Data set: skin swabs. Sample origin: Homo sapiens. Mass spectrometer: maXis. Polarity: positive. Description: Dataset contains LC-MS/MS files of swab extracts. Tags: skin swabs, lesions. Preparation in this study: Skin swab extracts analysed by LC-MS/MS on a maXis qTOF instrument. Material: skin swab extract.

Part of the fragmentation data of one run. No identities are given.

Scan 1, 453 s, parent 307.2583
109.1031 9
165.1566 9
166.8668 8
180.1408 7
192.1757 7
233.2260 8
236.8905 8
237.1560 7
251.1720 7
307.2618 100

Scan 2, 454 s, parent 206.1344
116.0774 7
131.0704 9
149.0658 7
149.1317 10
165.0686 10
187.1195 8
188.1252 8
206.1357 100

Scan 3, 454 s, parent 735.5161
103.0756 3
249.1650 6
269.7116 3
505.3328 3
676.4587 3
690.3530 3
732.5811 7
733.5155 3
733.7842 3
735.5191 100

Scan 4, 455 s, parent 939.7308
272.1523 14
309.0120 11
467.3360 11
480.2398 12
481.3608 100
482.3715 37
483.3738 26
485.2654 10
522.3968 15
636.0885 13

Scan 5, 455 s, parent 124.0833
81.0662 5
124.0837 100

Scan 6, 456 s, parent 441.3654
89.0529 49
99.0422 55
191.1793 100
193.2002 51
205.1950 53
223.1685 57
249.1660 47
420.2119 50
423.3333 84
437.2236 55

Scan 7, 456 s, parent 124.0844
115.9634 6
124.0857 100

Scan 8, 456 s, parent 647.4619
133.0874 2
172.1059 3
229.1223 2
245.0774 2
302.2120 2
329.1841 2
361.1637 2
412.3064 2
483.3641 2
647.4681 100

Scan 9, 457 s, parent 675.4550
229.2159 27
339.1904 32
350.1877 25
491.2887 24
590.4055 25
594.9133 27
667.3604 24
671.9449 24
672.0818 34
675.4650 100

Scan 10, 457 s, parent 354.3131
99.0626 4
131.0848 4
295.2795 5
313.2901 13
314.2880 4
331.3015 90
332.3008 16
332.3597 4
354.3165 100

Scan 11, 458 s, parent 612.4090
131.0916 6
147.1019 11
205.1415 8
215.1442 11
221.1450 6
236.1526 6
273.2057 6
609.9183 8
610.4286 7
612.4171 100

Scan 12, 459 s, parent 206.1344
113.0550 4
166.0860 15
170.1096 34
206.1378 100

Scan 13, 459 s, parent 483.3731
140.8981 37
170.9949 39
215.1964 38
216.1157 36
299.1210 37
310.1041 37
405.3558 100
411.2338 34
481.3638 63
481.8319 45

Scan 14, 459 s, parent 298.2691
83.0837 18
85.0966 9
99.1128 9
103.0701 14
221.2222 16
239.2355 74
257.2449 100
258.2468 23
296.2946 18
298.2728 21

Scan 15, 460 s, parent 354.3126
95.0127 14
99.0601 36
101.0431 10
111.1144 11
133.0823 11
313.2913 53
329.2800 11
331.3017 100
332.3046 29
333.2960 14

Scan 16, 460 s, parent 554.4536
177.1085 41
195.0145 26
299.3473 25
323.2029 30
417.2054 30
537.4335 100
551.3537 27
551.6315 43
552.6271 29
554.4572 98

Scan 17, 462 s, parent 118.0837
117.9586 23
118.0625 16
118.0843 100
118.2241 3
118.3012 2

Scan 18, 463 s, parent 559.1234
141.1649 13
147.1073 13
205.1363 12
252.9092 10
339.2430 9
360.7535 14
374.0843 11
475.9536 14
556.4653 12
559.1315 100

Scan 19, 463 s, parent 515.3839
103.0737 89
125.1312 75
132.1094 85
133.0845 76
203.1053 75
259.0417 97
312.1330 87
320.1399 92
440.3157 98
506.3577 100

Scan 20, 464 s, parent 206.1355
103.0747 11
142.1189 5
151.0574 5
179.0913 9
206.1360 100

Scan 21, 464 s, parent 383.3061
156.1458 4
167.1412 5
170.9915 4
191.0030 6
230.8205 5
233.2285 5
308.2108 5
338.3450 28
339.3341 8
383.3103 100

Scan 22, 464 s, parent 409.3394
95.0131 46
107.0892 41
123.0814 50
165.0182 46
175.1513 78
189.1576 41
203.1779 100
231.1696 64
245.1817 59
283.2336 45

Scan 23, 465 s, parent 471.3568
101.0568 15
147.0980 9
164.1169 9
219.1550 12
240.1522 11
261.2191 14
290.8242 9
441.3071 13
468.8283 10
471.3586 100

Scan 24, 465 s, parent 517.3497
103.0714 26
133.0827 14
175.1409 19
315.7299 18
366.2679 16
436.2596 15
446.1221 15
461.7825 15
515.4058 83
517.3482 100

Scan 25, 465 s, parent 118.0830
91.0489 5
118.0863 100

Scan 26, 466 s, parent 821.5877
227.1707 4
291.2265 3
307.2561 3
361.2259 5
431.2687 4
522.3399 6
528.3666 5
763.5333 3
819.5797 7
821.5934 100

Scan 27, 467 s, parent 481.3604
89.0576 11
125.0431 12
179.0691 13
190.1263 9
191.1877 10
265.1955 12
279.1835 14
294.7156 10
429.2693 13
481.3546 100

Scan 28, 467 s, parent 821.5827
140.0679 5
147.0811 7
383.8926 5
561.8295 8
565.8332 6
651.4432 5
653.2173 6
759.0106 5
819.6034 5
821.5903 100

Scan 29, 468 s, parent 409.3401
163.1436 30
173.1357 25
175.1083 19
175.1470 16
191.1729 22
203.1844 23
204.1229 20
313.2526 36
345.9279 18
409.3423 100

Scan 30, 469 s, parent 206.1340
114.0618 10
170.1149 17
206.1343 100

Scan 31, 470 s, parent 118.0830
91.0510 20
118.0856 100

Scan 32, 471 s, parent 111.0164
88.0013 100
111.0162 78

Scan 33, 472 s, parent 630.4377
117.0907 63
175.1272 100
230.1945 51
244.1613 55
269.1098 50
373.1480 51
407.2943 55
447.2890 70
448.2910 66
621.4203 50

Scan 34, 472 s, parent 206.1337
147.9751 13
188.1255 11
190.1012 4
206.1351 100

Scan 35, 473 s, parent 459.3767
117.0938 35
125.0942 51
126.0995 48
143.1024 100
163.1396 43
185.1877 36
302.2402 38
441.3630 99
442.3716 58
457.8062 41

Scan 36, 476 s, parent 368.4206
228.1118 16
265.2331 13
268.9771 9
305.2313 8
307.1617 12
324.3242 11
341.0641 12
366.3597 8
368.4230 100

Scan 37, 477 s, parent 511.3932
103.0745 14
121.0655 16
127.1465 30
235.1702 14
261.2176 100
262.2200 15
282.2706 15
319.2632 42
320.2678 22
511.3993 20

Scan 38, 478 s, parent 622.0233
206.9679 15
309.9496 13
539.9990 14
561.8764 18
565.3750 13
582.9005 14
619.4212 100
619.9169 48
620.4249 18
622.0324 87

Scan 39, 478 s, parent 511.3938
77.0616 30
117.0957 27
127.1481 54
205.1447 23
228.1163 25
261.2176 100
262.2201 34
319.2637 67
320.2655 29
345.0091 25

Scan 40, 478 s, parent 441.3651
137.1306 9
189.1613 18
201.1618 11
203.1746 8
225.1831 12
355.3052 8
381.2325 8
403.2816 8
423.3621 29
441.3684 100

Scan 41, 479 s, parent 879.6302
229.0868 7
385.6823 5
421.9368 5
424.3186 6
619.4294 6
697.3765 5
742.4605 6
765.5331 6
829.4534 7
879.6320 100

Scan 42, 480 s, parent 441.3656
93.0657 40
185.1322 36
190.1651 30
203.1767 52
205.1552 35
217.1867 76
225.8843 34
291.2570 40
385.2266 30
423.3604 100

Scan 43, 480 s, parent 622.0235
97.1016 11
219.1549 11
248.9801 13
262.1927 13
265.1915 13
272.1947 11
619.4086 67
619.9246 49
620.4188 45
622.0276 100

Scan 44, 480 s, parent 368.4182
124.0342 91
132.9975 64
194.9499 100
214.0382 49
235.8730 86
254.8175 55
319.8686 70
325.2179 80
346.3203 67
355.0639 95

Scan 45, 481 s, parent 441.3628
120.0867 12
148.1223 11
188.1545 11
200.1100 10
201.1712 13
203.1714 12
423.3646 32
424.3575 12
425.3704 14
441.3568 100

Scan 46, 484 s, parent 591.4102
249.1781 43
333.1900 43
334.1783 40
397.7887 42
457.8669 35
465.2735 37
533.3677 35
579.9080 46
588.4564 100
589.4862 40

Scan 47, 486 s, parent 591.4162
117.0857 4
174.0851 4
226.9969 4
240.2239 3
276.8187 3
327.1374 3
466.2755 3
588.4485 7
589.8810 6
591.4214 100

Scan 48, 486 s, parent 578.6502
193.0170 7
259.2368 7
261.8708 5
272.1902 7
324.8502 9
333.1815 5
341.2642 5
575.3874 11
575.8913 8
578.6566 100

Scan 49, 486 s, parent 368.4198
107.9620 11
126.0644 17
228.1231 15
239.8846 13
284.1067 17
312.2173 17
320.8618 10
348.9472 13
355.0608 20
368.4201 100

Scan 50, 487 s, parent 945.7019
115.1090 24
173.1520 100
174.1571 40
231.1923 45
293.2201 22
347.2705 17
638.4975 14
799.0545 16
857.5020 14
945.6995 20

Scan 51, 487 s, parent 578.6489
80.9486 5
89.0620 5
431.2478 5
487.3212 5
491.0034 5
515.8517 5
541.2072 5
575.8965 8
576.3907 9
578.6569 100

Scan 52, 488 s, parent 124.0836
96.0784 1
98.9575 2
115.9609 3
116.9725 3
124.0851 100

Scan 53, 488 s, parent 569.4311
127.1465 10
133.0813 11
175.1081 22
177.1207 11
193.1188 13
261.2169 100
319.2651 36
320.2679 19
507.9731 12
569.4324 19

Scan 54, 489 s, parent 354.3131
99.0599 5
131.0869 5
247.2104 4
295.2777 4
313.2903 21
331.3018 69
332.3022 19
333.3038 7
349.3058 4
354.3173 100

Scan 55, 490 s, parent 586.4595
127.1432 51
133.0835 96
157.1207 44
163.1131 52
261.2159 100
293.7353 45
307.2009 52
544.9330 69
569.4455 85
570.4575 58

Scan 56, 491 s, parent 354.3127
117.0688 6
127.0912 8
295.2728 9
313.2883 33
314.2983 19
331.2990 100
332.3037 22
333.3030 11
336.3116 6
349.3097 8

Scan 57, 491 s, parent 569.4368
85.1223 32
107.0487 29
177.1232 24
251.1715 25
261.2198 100
319.2632 54
376.4568 25
565.8871 27
566.6454 26
569.4422 49

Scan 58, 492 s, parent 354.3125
97.0443 7
99.0572 6
100.0589 4
129.0738 3
147.0793 6
313.2889 24
314.2913 3
331.3017 76
332.3043 21
354.3174 100

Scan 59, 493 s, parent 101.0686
100.0728 16
100.1075 5
101.0019 11
101.0692 100

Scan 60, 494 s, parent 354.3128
99.0602 9
101.0402 7
113.0743 5
135.0833 6
313.2882 18
314.2961 9
331.3027 91
332.3012 23
333.2998 9
354.3164 100

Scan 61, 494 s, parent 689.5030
115.0717 68
117.0910 95
157.1027 58
175.1310 63
299.2116 56
322.2191 62
389.2465 100
447.3050 62
505.3318 70
649.8033 61

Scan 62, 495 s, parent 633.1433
131.0695 8
225.0503 8
229.1235 6
285.2863 6
323.8647 8
357.0635 8
373.1064 7
582.3599 7
631.4319 8
633.1502 100

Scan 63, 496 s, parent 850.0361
155.9805 28
173.1493 27
175.1365 73
221.1331 35
263.1983 32
316.1722 27
621.4109 28
788.5457 30
807.9984 100
848.2399 31

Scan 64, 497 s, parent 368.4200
196.8614 6
228.1129 8
282.8155 4
309.2809 7
332.1781 6
362.0644 4
368.4252 100

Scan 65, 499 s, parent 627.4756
193.1217 32
233.1708 18
261.2195 100
262.2286 15
291.2238 17
319.2653 35
355.0735 24
359.2947 17
371.1089 16
377.3039 26

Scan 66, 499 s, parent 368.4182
80.9455 100
100.0654 69
180.8592 28
195.9799 62
228.0098 72
245.2281 38
248.9801 17

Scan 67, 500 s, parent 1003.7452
101.1002 28
115.1187 22
173.1525 100
231.1928 75
233.1700 30
289.2513 26
290.2335 22
572.3038 23
889.9199 28
1003.7554 40

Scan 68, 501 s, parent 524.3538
103.0697 6
131.1029 7
133.0873 9
173.1590 7
233.1723 7
251.8907 6
459.2737 9
506.0020 6
522.6093 12
524.3588 100

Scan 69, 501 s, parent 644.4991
85.0963 34
191.1250 45
218.1524 44
261.2177 74
262.2249 91
284.8158 53
473.2358 38
486.7819 36
627.4665 66
644.5014 100

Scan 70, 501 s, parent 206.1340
102.0517 16
163.9722 8
188.0567 3
188.1268 12
188.1499 13
189.1252 13
206.1352 100

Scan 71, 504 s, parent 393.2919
167.0302 9
184.8837 7
208.0830 11
238.0069 8
246.2034 8
267.0389 11
336.2020 9
338.8290 8
391.2538 12
393.2924 100

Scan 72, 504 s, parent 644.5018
117.0898 96
157.0985 70
235.1580 57
323.2115 75
347.0227 56
383.8084 68
496.3174 59
563.3752 56
640.7445 68
642.4241 100

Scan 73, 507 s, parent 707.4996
115.0737 8
291.2145 7
292.2935 6
387.2340 10
613.3892 6
627.8693 6
642.0912 6
704.5280 13
704.9830 6
707.5069 100

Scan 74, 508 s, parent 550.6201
143.1054 1
173.1503 3
174.1515 2
280.1701 1
298.3435 5
342.8074 1
401.2548 2
455.3304 1
542.3882 2
550.6270 100

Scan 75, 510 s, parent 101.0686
101.0690 100
101.0904 19
101.3451 5

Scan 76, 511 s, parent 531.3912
97.0659 15
101.0664 12
115.1089 45
117.0885 100
173.1528 49
175.1321 41
233.1760 49
291.2116 16
373.8372 12
407.2813 11

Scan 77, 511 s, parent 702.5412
133.0864 25
166.1305 30
190.0214 25
257.2521 26
261.2192 100
280.7900 26
699.4663 65
699.9727 25
700.4677 33
702.5468 84

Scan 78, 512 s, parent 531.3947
99.0805 30
115.1130 80
117.0884 33
173.1559 52
176.1370 47
233.1750 100
349.2694 32
361.3359 31
402.0137 32
529.3742 47

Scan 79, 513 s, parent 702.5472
147.1029 14
184.0666 15
228.2390 13
261.2227 100
589.8396 14
649.4318 20
659.4198 14
685.5496 22
700.4634 23
702.5557 51

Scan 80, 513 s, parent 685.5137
101.0952 27
117.0916 20
177.1244 23
261.2176 100
262.2230 22
291.2145 20
319.2606 93
320.2646 24
349.2643 22
683.5336 21

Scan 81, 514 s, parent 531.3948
115.1279 36
117.0890 100
175.0334 42
175.1314 49
270.2391 32
289.2339 37
303.8310 42
305.8349 34
400.2591 44
437.9383 36

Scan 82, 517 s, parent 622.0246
117.0879 13
157.1238 13
175.1331 23
242.1747 12
244.1567 14
246.9104 13
332.2075 12
530.3950 12
605.5978 15
622.0217 100

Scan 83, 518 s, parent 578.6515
101.0910 4
168.9210 4
173.1255 3
230.1074 5
240.1897 6
248.8701 3
256.8220 4
299.3558 4
562.3479 5
578.6587 100

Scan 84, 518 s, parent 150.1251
91.0475 21
119.0825 26
140.9479 11
150.1257 100

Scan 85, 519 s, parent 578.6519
115.0743 9
221.0810 6
228.1174 5
229.2188 6
251.1759 5
270.2126 6
298.3457 7
429.3080 5
451.9732 5
578.6589 100

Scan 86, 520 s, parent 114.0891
113.0700 18
114.0910 100

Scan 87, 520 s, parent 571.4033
81.0314 67
115.1085 100
173.1504 73
175.1369 40
289.2355 86
311.2189 41
346.9757 30
387.2707 31
429.2872 50
445.3059 38

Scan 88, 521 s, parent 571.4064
81.0273 28
115.1113 40
117.0876 33
173.1526 100
231.1913 35
233.1769 32
371.2391 23
387.2762 31
429.2881 32
543.4061 19

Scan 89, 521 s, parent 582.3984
173.1521 8
233.1749 4
237.1187 3
272.1947 3
447.2841 3
543.3776 3
579.6610 23
580.6688 5
580.8385 4
582.4011 100

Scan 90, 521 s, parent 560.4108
115.1095 79
117.0885 79
173.1527 100
175.1309 82
233.1746 56
234.1737 15
260.9564 18
291.2193 16
349.2498 21
416.8111 17

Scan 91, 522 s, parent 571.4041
81.0301 27
115.1111 35
116.1109 30
117.0883 48
173.1522 100
185.1304 30
214.1529 36
231.1889 33
233.1736 30
485.3370 30

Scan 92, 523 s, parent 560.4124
115.1079 72
117.0877 100
173.1516 69
174.1441 17
175.1300 50
190.8918 13
233.1721 31
234.1706 19
291.2098 21
349.2628 13

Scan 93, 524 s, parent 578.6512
115.1087 6
159.1589 5
190.8928 5
310.2245 4
332.2187 5
369.2530 4
408.0078 4
425.3007 6
563.0776 4
578.6577 100

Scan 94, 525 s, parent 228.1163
200.9686 27
226.2137 12
228.1173 100

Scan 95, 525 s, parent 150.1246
91.0525 19
119.0867 9
133.0782 16
150.1267 100

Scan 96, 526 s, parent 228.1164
99.0765 12
126.0547 8
143.9593 8
153.9619 8
160.0648 12
200.9661 23
211.1086 6
228.1185 100

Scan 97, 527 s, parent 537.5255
281.2917 31
282.2762 98
283.2791 13
294.0834 9
299.2991 35
300.3137 10
319.7998 11
471.7895 16
507.8198 10
537.5317 100

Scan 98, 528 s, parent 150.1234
91.0520 70
119.0842 100

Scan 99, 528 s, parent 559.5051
133.0809 86
222.9769 77
228.1154 76
233.1722 79
344.8036 68
346.7729 68
354.9260 79
438.1858 100
441.3126 85
474.7084 69

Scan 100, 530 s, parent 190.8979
175.1118 73
190.9014 100
